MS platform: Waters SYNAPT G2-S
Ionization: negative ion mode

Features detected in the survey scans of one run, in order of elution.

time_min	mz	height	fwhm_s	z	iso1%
9.15	773.372	9.5e2	14	-	-
9.15	848.471	8.3e2	29	-	-
9.18	489.213	2.4e3	5	-	-
9.18	293.086	1.6e3	12	-	-
9.18	520.304	1.1e3	7	-	-
9.18	797.652	9.8e2	61	-	-
9.20	735.413	2.2e3	5	-	-
9.20	551.259	1.9e3	4	-	-
9.20	820.510	1.5e3	76	-	-
9.20	785.372	1.5e3	26	-	-
9.20	871.407	1.2e3	25	-	-
9.20	811.381	1.2e3	6	-	-
9.20	867.422	1.1e3	9	-	-
9.20	857.424	1.1e3	26	-	-
9.20	794.379	9.2e2	14	-	-
9.20	689.557	8.0e2	40	-	-
9.22	431.117	3.0e3	15	-	-
9.22	832.515	2.2e3	7	-	-
9.22	583.197	2.1e3	4	-	-
9.22	379.122	1.7e3	17	-	-
9.22	255.233	1.7e3	15	-	-
9.22	846.423	1.6e3	5	-	-
9.22	829.398	1.6e3	15	-	-
9.22	818.503	1.3e3	42	-	-
9.22	729.348	1.2e3	5	-	-
9.22	819.392	1.1e3	22	-	-
9.22	797.462	1.1e3	4	-	-
9.22	895.405	1.0e3	18	-	-
9.22	749.349	8.7e2	17	-	-
9.22	335.225	8.4e2	8	-	-
9.22	926.504	8.4e2	18	-	-
9.23	357.141	3.2e3	48	-	-
9.23	495.277	1.9e3	16	-	-
9.23	376.177	1.2e3	12	-	-
9.23	755.359	1.0e3	25	-	-
9.23	880.419	9.2e2	16	-	-
9.23	900.440	9.1e2	16	-	-
9.23	815.381	8.8e2	15	-	-
9.23	868.512	7.5e2	9	-	-
9.25	897.422	2.9e3	21	1	40
9.25	1076.788	2.6e3	12	1	61
9.25	367.215	2.3e3	4	-	-
9.25	799.386	2.1e3	18	1	46
9.25	853.397	1.9e3	20	1	42
9.25	1074.772	7.6e2	5	-	-
9.25	867.410	6.9e2	13	-	-
9.25	797.585	6.3e2	16	-	-
9.27	848.462	1.3e3	18	-	-
9.27	216.854	1.3e3	74	-	-
9.27	721.355	1.3e3	32	-	-
9.27	851.417	1.1e3	30	-	-
9.27	839.380	1.1e3	28	-	-
9.27	1048.757	1.0e3	21	-	-
9.27	432.119	8.2e2	16	-	-
9.27	623.322	7.8e2	9	-	-
9.28	391.125	2.8e3	14	1	27
9.28	783.391	2.4e3	25	-	-
9.28	745.376	1.8e3	23	-	-
9.28	814.464	1.4e3	10	1	67
9.28	781.379	1.2e3	8	-	-
9.28	1092.865	8.2e2	9	-	-
9.28	747.373	5.7e2	12	-	-
9.30	474.262	3.3e3	9	-	-
9.30	489.278	1.7e3	4	-	-
9.30	559.304	1.6e3	6	-	-
9.30	781.375	1.3e3	43	-	-
9.30	639.372	1.2e3	10	-	-
9.30	792.483	1.1e3	11	-	-
9.30	924.500	8.2e2	25	-	-
9.32	727.366	3.5e3	29	1	46
9.32	743.361	2.0e3	22	-	-
9.32	393.171	1.6e3	8	-	-
9.32	411.241	1.4e3	7	-	-
9.32	183.012	1.3e3	11	-	-
9.32	851.560	1.3e3	105	-	-
9.32	566.346	1.1e3	48	-	-
9.32	903.586	1.1e3	43	-	-
9.32	829.390	9.3e2	14	-	-
9.32	947.482	8.2e2	11	-	-
9.32	722.357	7.9e2	10	-	-
9.32	481.298	6.7e2	10	-	-
9.34	811.388	1.5e3	26	1	75
9.34	784.394	1.4e3	25	-	-
9.34	578.218	9.5e2	49	-	-
9.34	873.464	7.4e2	7	-	-
9.34	786.374	7.3e2	6	-	-
9.34	746.381	7.0e2	13	-	-
9.34	847.447	6.4e2	8	-	-
9.36	795.391	3.1e3	26	-	-
9.36	813.400	2.0e3	22	-	-
9.36	824.389	1.6e3	27	-	-
9.36	477.279	1.5e3	15	-	-
9.36	438.268	1.5e3	7	-	-
9.36	784.506	8.8e2	12	-	-
9.36	1067.570	6.8e2	11	-	-
9.38	757.377	3.3e3	28	-	-
9.38	863.418	2.6e3	36	1	58
9.38	797.403	1.7e3	21	-	-
9.38	735.332	1.3e3	25	1	41
9.38	768.362	1.0e3	20	-	-
9.38	898.576	8.9e2	8	-	-
9.40	837.401	2.6e3	24	-	-
9.40	822.371	1.2e3	9	-	-
9.40	729.380	9.0e2	12	-	-
9.40	820.563	5.4e2	13	-	-
9.42	459.230	3.3e3	5	1	29
9.42	839.416	2.4e3	28	-	-
9.42	562.314	1.9e3	16	-	-
9.42	965.512	1.7e3	4	-	-
9.42	662.331	1.5e3	7	-	-
9.42	841.432	1.5e3	20	-	-
9.42	819.494	1.5e3	34	-	-
9.42	535.302	1.4e3	13	-	-
9.42	467.318	1.1e3	17	-	-
9.42	269.212	8.5e2	5	-	-
9.42	849.476	7.6e2	5	-	-
9.42	671.337	7.0e2	9	-	-
9.43	767.360	1.8e3	35	-	-
9.43	619.419	1.7e3	19	-	-
9.43	409.235	1.6e3	7	-	-
9.43	927.465	1.4e3	29	1	84
9.43	655.345	1.4e3	7	-	-
9.43	833.407	1.0e3	34	-	-
9.43	893.297	9.7e2	8	-	-
9.43	612.328	8.4e2	6	-	-
9.45	821.365	2.1e3	17	-	-
9.45	867.454	2.0e3	15	-	-
9.45	853.305	2.0e3	16	1	50
9.45	791.359	1.7e3	20	1	36
9.45	758.380	1.5e3	30	-	-
9.45	796.395	1.4e3	26	-	-
9.45	467.277	1.3e3	6	-	-
9.45	506.323	1.2e3	22	-	-
9.45	945.478	9.5e2	25	-	-
9.45	751.321	8.4e2	10	-	-
9.45	899.486	6.8e2	5	-	-
9.47	518.248	1.6e3	6	-	-
9.47	349.202	1.4e3	5	-	-
9.47	712.373	1.1e3	41	-	-
9.47	773.387	7.7e2	6	-	-
9.48	452.277	3.3e3	11	1	36
9.48	433.214	3.1e3	6	-	-
9.48	811.418	2.3e3	26	-	-
9.48	837.271	9.9e2	18	-	-
9.48	915.519	8.6e2	24	-	-
9.48	820.513	8.2e2	12	-	-
9.48	783.264	8.1e2	11	-	-
9.48	824.431	7.1e2	7	-	-
9.50	632.320	2.2e3	5	-	-
9.50	295.227	1.2e3	8	-	-
9.50	784.504	9.7e2	13	-	-
9.50	692.617	7.5e2	21	-	-
9.50	464.291	7.1e2	10	-	-
9.52	879.448	2.1e3	28	-	-
9.52	832.519	1.1e3	14	-	-
9.52	816.569	9.9e2	27	-	-
9.52	620.424	8.9e2	14	-	-
9.52	847.449	8.6e2	8	-	-
9.52	858.674	8.5e2	37	-	-
9.52	811.381	7.7e2	10	-	-
9.55	765.341	3.1e3	18	1	34
9.55	433.235	1.9e3	13	-	-
9.55	901.503	1.2e3	58	-	-
9.55	767.350	1.2e3	10	-	-
9.55	924.503	1.1e3	13	-	-
9.55	805.574	7.7e2	26	-	-
9.55	898.570	7.0e2	12	-	-
9.56	572.296	3.3e3	5	-	-
9.56	933.528	2.4e3	19	-	-
9.56	497.289	2.3e3	7	-	-
9.56	737.351	2.2e3	53	-	-
9.56	937.489	9.7e2	20	-	-
9.56	893.496	9.0e2	13	-	-
9.56	721.351	8.3e2	6	-	-
9.56	898.487	7.4e2	10	-	-
9.56	925.525	7.3e2	10	-	-
9.58	848.447	1.7e3	18	-	-
9.58	877.432	1.2e3	23	-	-
9.58	899.524	1.1e3	9	-	-
9.58	485.267	8.2e2	7	-	-
9.60	544.263	3.5e3	4	-	-
9.60	797.279	3.4e3	19	1	53
9.60	493.292	2.7e3	8	1	37
9.60	656.318	1.5e3	12	-	-
9.60	880.451	1.1e3	26	-	-
9.60	935.471	8.3e2	11	-	-
9.60	522.392	5.7e2	8	-	-
9.62	435.251	2.5e3	8	-	-
9.62	867.446	1.9e3	23	1	49
9.62	805.375	1.6e3	48	-	-
9.62	817.503	1.3e3	6	-	-
9.62	900.514	1.2e3	24	-	-
9.63	781.408	3.1e3	23	1	39
9.63	711.369	3.1e3	43	-	-
9.63	425.256	3.0e3	5	-	-
9.63	729.379	1.1e3	13	-	-
9.63	812.424	1.1e3	46	-	-
9.63	809.547	1.0e3	22	-	-
9.63	704.369	7.2e2	6	-	-
9.63	977.480	6.8e2	16	-	-
